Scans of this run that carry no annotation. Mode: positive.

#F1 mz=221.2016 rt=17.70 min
{"peaks": [[95.066, 14], [109.075, 7], [119.075, 23], [121.104, 8], [123.093, 20], [137.076, 16], [147.008, 22], [149.177, 8], [159.130, 15], [161.049, 29], [162.073, 39], [163.189, 42], [175.208, 77], [177.166, 35], [178.182, 15], [179.134, 71], [180.144, 15], [193.248, 16], [203.120, 321], [204.101, 53], [221.201, 999]]}

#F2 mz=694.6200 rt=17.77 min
{"peaks": [[133.086, 999], [177.113, 351], [195.123, 30], [221.139, 68], [239.150, 92], [283.176, 104], [327.202, 930], [394.369, 30], [694.619, 78]]}

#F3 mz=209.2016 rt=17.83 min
{"peaks": [[83.096, 38], [99.056, 23], [113.137, 42], [121.041, 65], [133.051, 22], [135.131, 33], [138.041, 20], [139.105, 253], [149.020, 538], [151.153, 55], [152.147, 344], [153.188, 96], [163.110, 88], [167.170, 316], [168.107, 31], [173.185, 50], [177.134, 31], [181.142, 30], [182.202, 441], [191.094, 999], [192.193, 136]]}

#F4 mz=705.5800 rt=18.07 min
{"peaks": [[184.074, 999], [185.077, 260], [186.078, 102]]}

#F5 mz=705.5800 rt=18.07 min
{"peaks": [[184.049, 999], [185.015, 309], [186.035, 107], [686.530, 40], [687.543, 139]]}

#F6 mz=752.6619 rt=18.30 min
{"peaks": [[131.071, 22], [133.086, 999], [177.113, 315], [221.139, 44], [239.150, 24], [283.176, 43], [327.202, 52], [371.229, 192], [478.327, 21], [568.508, 41], [569.512, 57], [693.505, 24]]}

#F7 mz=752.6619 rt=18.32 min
{"peaks": [[177.057, 53], [265.215, 26], [283.206, 35], [327.153, 33], [371.175, 999], [372.209, 20], [539.337, 24], [553.337, 49], [692.466, 73], [693.494, 108]]}

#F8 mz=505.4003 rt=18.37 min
{"peaks": [[253.032, 56], [257.224, 54], [269.238, 41], [303.167, 50], [309.246, 56], [335.212, 44], [339.225, 59], [343.039, 42], [347.209, 65], [349.300, 41], [361.236, 44], [375.231, 72], [385.262, 45], [387.034, 92], [401.206, 46], [403.024, 60], [409.398, 53], [417.338, 88], [419.995, 70], [421.018, 74], [431.518, 64], [433.291, 46], [441.294, 42], [445.369, 207], [447.428, 169], [459.463, 58], [461.283, 50], [469.406, 93], [470.491, 43], [473.816, 68], [486.855, 117], [487.534, 538], [488.348, 380], [489.930, 46], [496.953, 999], [499.079, 125]]}

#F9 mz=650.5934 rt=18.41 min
{"peaks": [[133.086, 999], [151.097, 26], [177.113, 324], [195.123, 104], [221.139, 25], [239.149, 107], [283.176, 758]]}

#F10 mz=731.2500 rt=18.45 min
{"peaks": [[184.074, 999], [185.077, 138], [237.080, 246], [238.080, 94]]}

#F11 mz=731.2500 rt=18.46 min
{"peaks": [[184.052, 225], [185.083, 41], [237.076, 72], [238.048, 30], [681.281, 116], [682.190, 999], [712.579, 28]]}

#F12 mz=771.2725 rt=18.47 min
{"peaks": [[125.908, 27], [130.075, 30], [135.113, 29], [162.956, 999], [164.954, 37], [184.074, 859], [197.104, 32], [229.984, 28], [236.236, 53], [270.185, 35], [283.029, 35], [307.212, 31], [311.293, 41], [364.391, 34], [549.488, 143], [550.488, 51], [641.969, 35], [711.431, 278], [712.438, 151], [758.644, 33]]}

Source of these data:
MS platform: LTQ Velos ETD
Method: LC-MS/MS lipidomics, positive mode
Run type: pooled QC
Project: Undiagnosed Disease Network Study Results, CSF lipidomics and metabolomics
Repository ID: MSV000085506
